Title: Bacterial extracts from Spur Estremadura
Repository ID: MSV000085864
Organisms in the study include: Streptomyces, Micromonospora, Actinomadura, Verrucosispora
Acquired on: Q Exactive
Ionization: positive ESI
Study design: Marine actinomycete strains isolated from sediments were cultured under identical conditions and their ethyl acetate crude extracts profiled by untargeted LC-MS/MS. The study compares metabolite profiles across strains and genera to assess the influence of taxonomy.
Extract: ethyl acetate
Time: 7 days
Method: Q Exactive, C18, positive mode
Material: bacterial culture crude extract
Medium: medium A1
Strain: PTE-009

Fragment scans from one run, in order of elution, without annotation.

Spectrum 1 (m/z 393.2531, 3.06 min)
84.081 / 7, 101.060 / 100, 102.092 / 7, 142.122 / 3, 144.102 / 3, 202.144 / 14, 218.175 / 24, 244.154 / 79, 325.162 / 3, 329.102 / 4

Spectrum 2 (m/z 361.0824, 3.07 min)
110.072 / 67, 123.079 / 44, 124.087 / 100, 221.140 / 3, 253.110 / 2, 281.106 / 2, 282.115 / 5, 315.040 / 3, 333.053 / 11, 361.086 / 5

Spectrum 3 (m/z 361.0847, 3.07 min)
110.072 / 62, 123.079 / 43, 124.087 / 100, 221.139 / 3, 249.135 / 3, 253.112 / 2, 282.114 / 5, 317.058 / 2, 333.053 / 10, 361.086 / 4

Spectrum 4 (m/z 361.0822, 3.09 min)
110.072 / 66, 123.079 / 43, 124.087 / 100, 221.140 / 3, 249.134 / 2, 253.112 / 2, 282.114 / 5, 315.042 / 3, 333.053 / 9, 361.082 / 5

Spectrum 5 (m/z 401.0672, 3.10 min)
240.991 / 10, 286.039 / 25, 288.019 / 10, 304.050 / 12, 314.035 / 100, 316.014 / 30, 318.030 / 31, 332.047 / 37, 360.040 / 76, 378.051 / 90

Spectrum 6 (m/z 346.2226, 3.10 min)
90.977 / 32, 98.985 / 100, 174.992 / 21, 176.990 / 12, 252.997 / 11, 253.881 / 19, 265.143 / 53, 283.155 / 9, 286.152 / 13, 346.222 / 28

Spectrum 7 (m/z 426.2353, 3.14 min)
84.081 / 7, 100.040 / 11, 101.024 / 3, 138.091 / 3, 154.086 / 8, 165.102 / 18, 166.086 / 4, 183.113 / 9, 226.118 / 4, 283.129 / 100

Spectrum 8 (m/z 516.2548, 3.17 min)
87.045 / 100, 99.045 / 2, 101.024 / 2, 130.086 / 7, 165.102 / 2, 216.123 / 69, 283.129 / 5, 327.156 / 3, 456.235 / 7, 516.255 / 18

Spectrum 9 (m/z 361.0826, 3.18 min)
110.072 / 66, 123.079 / 43, 124.087 / 100, 221.140 / 3, 249.134 / 2, 253.112 / 2, 281.107 / 2, 282.114 / 5, 333.052 / 2, 361.083 / 5

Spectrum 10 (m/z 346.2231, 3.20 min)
90.977 / 19, 98.985 / 100, 99.044 / 11, 121.101 / 15, 174.992 / 22, 252.996 / 12, 253.880 / 11, 265.143 / 63, 283.154 / 43, 346.218 / 19

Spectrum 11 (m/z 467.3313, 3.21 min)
101.060 / 90, 184.169 / 10, 185.128 / 8, 201.196 / 10, 202.144 / 100, 218.175 / 12, 267.134 / 8, 283.202 / 18, 318.227 / 75, 407.198 / 14

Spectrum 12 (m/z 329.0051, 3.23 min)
98.985 / 100, 174.992 / 14, 176.989 / 6, 208.883 / 3, 225.160 / 17, 226.894 / 3, 242.186 / 11, 264.873 / 8, 282.883 / 3, 284.197 / 31

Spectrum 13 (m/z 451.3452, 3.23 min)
84.081 / 7, 101.060 / 73, 142.123 / 29, 160.133 / 7, 202.144 / 100, 211.144 / 8, 218.175 / 5, 241.097 / 7, 260.185 / 19, 276.217 / 73

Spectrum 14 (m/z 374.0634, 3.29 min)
98.985 / 100, 174.992 / 25, 176.989 / 17, 183.113 / 5, 226.118 / 5, 251.000 / 8, 252.996 / 12, 306.179 / 5, 329.005 / 8, 333.052 / 4

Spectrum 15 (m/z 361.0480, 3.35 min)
87.045 / 4, 110.072 / 71, 123.079 / 49, 124.087 / 100, 265.116 / 7, 297.129 / 24, 315.141 / 14, 317.057 / 6, 333.053 / 75, 361.046 / 8

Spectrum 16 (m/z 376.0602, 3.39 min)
98.985 / 49, 118.032 / 91, 166.035 / 11, 174.993 / 6, 176.989 / 10, 211.144 / 100, 252.998 / 5, 263.128 / 5, 281.138 / 19, 299.148 / 9

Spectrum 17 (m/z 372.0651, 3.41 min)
89.060 / 14, 98.985 / 100, 133.086 / 10, 154.074 / 5, 174.992 / 38, 251.000 / 22, 255.002 / 5, 256.156 / 5, 327.008 / 10, 349.079 / 6

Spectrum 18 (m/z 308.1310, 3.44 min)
119.086 / 8, 121.065 / 4, 144.048 / 21, 147.080 / 7, 157.056 / 3, 170.063 / 12, 201.082 / 3, 248.017 / 7, 263.040 / 12, 308.131 / 100

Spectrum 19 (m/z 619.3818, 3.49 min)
84.081 / 10, 168.102 / 8, 174.128 / 53, 273.159 / 65, 291.170 / 9, 301.155 / 11, 419.265 / 13, 473.275 / 10, 501.268 / 10, 619.381 / 100

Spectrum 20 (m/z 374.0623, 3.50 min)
90.978 / 2, 98.985 / 100, 105.034 / 3, 174.992 / 27, 176.989 / 13, 231.124 / 7, 251.000 / 8, 252.997 / 16, 253.999 / 2, 329.004 / 10

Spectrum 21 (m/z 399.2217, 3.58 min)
82.066 / 19, 99.092 / 25, 100.040 / 8, 100.076 / 100, 153.102 / 15, 154.087 / 6, 181.097 / 8, 199.108 / 57, 201.123 / 8, 283.129 / 28

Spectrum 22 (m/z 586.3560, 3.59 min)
84.081 / 45, 100.040 / 9, 126.091 / 10, 161.129 / 13, 166.086 / 100, 184.097 / 24, 201.123 / 9, 243.134 / 16, 283.129 / 81, 443.250 / 93

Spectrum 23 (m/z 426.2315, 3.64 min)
84.081 / 7, 100.040 / 11, 153.102 / 5, 154.086 / 9, 165.102 / 19, 166.086 / 4, 181.097 / 24, 183.113 / 10, 201.123 / 4, 283.128 / 100

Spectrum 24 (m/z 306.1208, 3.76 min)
233.080 / 92, 254.884 / 10, 255.991 / 7, 272.994 / 14, 274.002 / 19, 277.895 / 9, 288.144 / 9, 289.026 / 11, 291.004 / 14, 306.120 / 100

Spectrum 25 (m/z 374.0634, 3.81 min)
98.985 / 100, 149.023 / 14, 169.122 / 11, 174.992 / 22, 176.989 / 12, 251.164 / 41, 252.998 / 12, 306.121 / 22, 333.178 / 24, 356.159 / 24

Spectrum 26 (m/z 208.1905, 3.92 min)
84.960 / 100, 91.055 / 1, 102.971 / 13, 120.981 / 3, 121.065 / 8, 125.986 / 22, 138.091 / 2, 143.997 / 32, 162.007 / 3, 167.013 / 2

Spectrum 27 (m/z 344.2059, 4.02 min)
89.060 / 20, 98.985 / 100, 99.045 / 12, 149.023 / 34, 150.027 / 32, 174.992 / 38, 251.000 / 17, 281.139 / 6, 282.104 / 9, 344.203 / 13

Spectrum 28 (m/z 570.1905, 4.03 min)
101.887 / 2, 129.052 / 5, 166.086 / 2, 253.893 / 2, 277.068 / 6, 283.129 / 5, 337.347 / 2, 365.120 / 100, 513.137 / 88, 570.195 / 57

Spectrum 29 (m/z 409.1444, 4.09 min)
129.052 / 2, 173.078 / 5, 223.106 / 2, 257.059 / 2, 277.068 / 1, 321.094 / 2, 341.147 / 66, 363.129 / 1, 391.211 / 3, 409.146 / 100

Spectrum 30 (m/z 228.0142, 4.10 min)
128.951 / 25, 163.940 / 57, 181.951 / 31, 186.956 / 23, 187.046 / 13, 194.981 / 27, 196.051 / 28, 210.004 / 100, 212.991 / 52, 228.014 / 79

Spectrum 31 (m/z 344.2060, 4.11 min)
98.985 / 100, 99.044 / 13, 149.023 / 19, 150.027 / 15, 174.992 / 35, 183.101 / 20, 221.117 / 14, 251.000 / 20, 282.105 / 30, 344.207 / 22

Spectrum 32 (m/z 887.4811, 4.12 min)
316.786 / 7, 373.910 / 6, 417.209 / 8, 435.219 / 23, 474.081 / 6, 475.251 / 13, 493.262 / 47, 787.004 / 7, 884.826 / 6, 887.482 / 100

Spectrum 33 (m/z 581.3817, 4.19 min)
147.080 / 13, 161.096 / 42, 175.112 / 44, 189.127 / 19, 245.190 / 15, 301.152 / 6, 302.155 / 8, 303.157 / 5, 392.279 / 100, 434.290 / 45

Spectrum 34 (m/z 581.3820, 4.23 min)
105.070 / 4, 119.086 / 4, 147.080 / 11, 161.096 / 43, 175.112 / 37, 189.127 / 16, 203.143 / 4, 245.190 / 11, 392.279 / 100, 434.290 / 46

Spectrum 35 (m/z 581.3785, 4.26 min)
87.045 / 4, 105.070 / 4, 147.080 / 14, 161.096 / 42, 175.112 / 38, 189.127 / 18, 203.143 / 5, 245.190 / 12, 392.279 / 100, 434.290 / 47

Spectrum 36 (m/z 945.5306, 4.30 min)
243.123 / 4, 297.219 / 4, 435.220 / 10, 475.249 / 7, 493.262 / 39, 533.292 / 8, 551.302 / 11, 628.940 / 4, 735.437 / 4, 945.523 / 100

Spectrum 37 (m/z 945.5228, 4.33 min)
168.797 / 3, 248.246 / 3, 283.119 / 3, 435.222 / 12, 475.254 / 11, 493.263 / 43, 533.295 / 6, 551.304 / 22, 567.052 / 3, 945.523 / 100

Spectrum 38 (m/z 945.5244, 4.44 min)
243.116 / 6, 306.338 / 6, 306.368 / 9, 435.217 / 12, 475.250 / 18, 493.262 / 50, 533.293 / 9, 551.305 / 56, 743.663 / 6, 945.521 / 100

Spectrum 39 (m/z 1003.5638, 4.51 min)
91.919 / 6, 170.857 / 5, 220.976 / 6, 402.707 / 6, 435.220 / 8, 493.261 / 28, 551.302 / 34, 609.342 / 11, 829.110 / 6, 1003.567 / 100

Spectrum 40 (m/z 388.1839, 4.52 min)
89.060 / 15, 117.055 / 9, 123.006 / 1, 149.023 / 48, 205.094 / 1, 206.079 / 5, 237.076 / 5, 265.070 / 16, 305.111 / 5, 388.184 / 100

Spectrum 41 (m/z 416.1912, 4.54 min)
89.060 / 29, 99.045 / 11, 117.055 / 18, 149.023 / 100, 165.091 / 10, 183.101 / 15, 237.076 / 19, 265.070 / 49, 363.180 / 12, 416.185 / 10

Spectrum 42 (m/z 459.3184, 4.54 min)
84.081 / 13, 100.040 / 7, 102.092 / 11, 154.086 / 6, 161.128 / 6, 165.102 / 7, 200.164 / 8, 201.123 / 100, 243.134 / 7, 299.196 / 45

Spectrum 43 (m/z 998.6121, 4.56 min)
81.034 / 40, 109.029 / 44, 117.091 / 14, 139.075 / 17, 167.070 / 100, 185.081 / 26, 225.112 / 17, 243.123 / 23, 301.164 / 42, 359.206 / 18

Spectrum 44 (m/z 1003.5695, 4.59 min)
199.094 / 4, 257.136 / 4, 341.158 / 5, 435.220 / 7, 475.248 / 7, 493.260 / 35, 533.288 / 10, 551.304 / 44, 609.343 / 15, 1003.566 / 100

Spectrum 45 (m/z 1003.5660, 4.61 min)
122.036 / 4, 306.347 / 7, 306.376 / 6, 430.905 / 4, 475.254 / 8, 493.260 / 39, 533.290 / 10, 551.304 / 47, 609.341 / 15, 1003.564 / 100

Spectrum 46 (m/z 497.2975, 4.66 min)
84.081 / 11, 100.040 / 11, 102.092 / 11, 154.086 / 7, 165.102 / 8, 198.149 / 10, 201.123 / 100, 283.129 / 5, 297.181 / 43, 350.268 / 5

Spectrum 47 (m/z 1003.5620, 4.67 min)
201.123 / 18, 319.166 / 13, 475.251 / 15, 493.260 / 35, 533.292 / 15, 551.304 / 62, 576.837 / 8, 609.341 / 32, 765.715 / 7, 1003.568 / 100

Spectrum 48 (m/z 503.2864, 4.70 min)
86.097 / 22, 91.055 / 8, 100.040 / 11, 120.081 / 9, 168.102 / 16, 185.128 / 52, 201.123 / 10, 204.138 / 38, 267.134 / 9, 303.170 / 100

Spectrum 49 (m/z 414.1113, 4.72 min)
84.081 / 50, 189.995 / 15, 208.006 / 35, 209.130 / 13, 220.005 / 24, 237.032 / 10, 274.052 / 20, 355.074 / 35, 373.084 / 100, 391.095 / 56

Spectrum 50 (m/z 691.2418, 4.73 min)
84.081 / 10, 208.006 / 8, 283.037 / 67, 356.081 / 12, 373.084 / 29, 374.092 / 20, 390.087 / 22, 391.095 / 12, 392.103 / 100, 691.237 / 24

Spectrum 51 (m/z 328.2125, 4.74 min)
81.070 / 5, 98.985 / 3, 99.081 / 1, 100.040 / 8, 168.102 / 11, 183.101 / 1, 185.128 / 100, 265.143 / 5, 283.201 / 65, 328.212 / 3

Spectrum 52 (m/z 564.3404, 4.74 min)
84.081 / 10, 91.055 / 23, 100.040 / 8, 102.092 / 15, 154.086 / 7, 165.102 / 8, 201.123 / 100, 220.133 / 10, 283.129 / 6, 319.165 / 79

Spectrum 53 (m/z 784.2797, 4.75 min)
89.060 / 22, 149.023 / 56, 193.049 / 40, 206.081 / 28, 237.076 / 5, 281.102 / 8, 294.133 / 34, 442.150 / 8, 678.220 / 5, 784.280 / 100

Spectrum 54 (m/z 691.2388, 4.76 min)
84.081 / 13, 208.005 / 10, 283.038 / 73, 356.081 / 11, 373.085 / 22, 374.092 / 21, 390.087 / 23, 391.094 / 14, 392.103 / 100, 691.237 / 34

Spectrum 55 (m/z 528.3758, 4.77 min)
86.097 / 13, 100.040 / 8, 168.102 / 11, 184.170 / 37, 185.128 / 38, 201.123 / 14, 267.134 / 14, 283.201 / 100, 299.197 / 7, 483.317 / 9

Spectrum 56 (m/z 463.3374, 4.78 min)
147.081 / 2, 161.096 / 9, 175.112 / 5, 189.127 / 5, 197.129 / 6, 203.143 / 1, 245.190 / 5, 274.161 / 3, 358.255 / 100, 463.335 / 46

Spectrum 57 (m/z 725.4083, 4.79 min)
84.081 / 22, 100.040 / 8, 102.092 / 8, 165.102 / 10, 201.123 / 94, 319.234 / 20, 327.227 / 17, 401.238 / 9, 407.205 / 9, 645.454 / 100

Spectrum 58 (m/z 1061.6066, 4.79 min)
472.968 / 5, 475.248 / 6, 493.260 / 24, 542.268 / 5, 542.594 / 6, 551.306 / 43, 591.331 / 6, 609.340 / 28, 1061.606 / 100

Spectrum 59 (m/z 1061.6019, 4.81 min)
271.152 / 7, 306.351 / 9, 306.379 / 13, 341.156 / 7, 475.248 / 7, 493.260 / 19, 533.288 / 8, 551.303 / 56, 609.348 / 29, 1061.608 / 100

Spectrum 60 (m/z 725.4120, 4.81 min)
84.081 / 22, 100.040 / 9, 102.092 / 9, 154.086 / 9, 165.102 / 9, 201.123 / 93, 319.233 / 20, 327.227 / 19, 401.240 / 9, 645.454 / 100
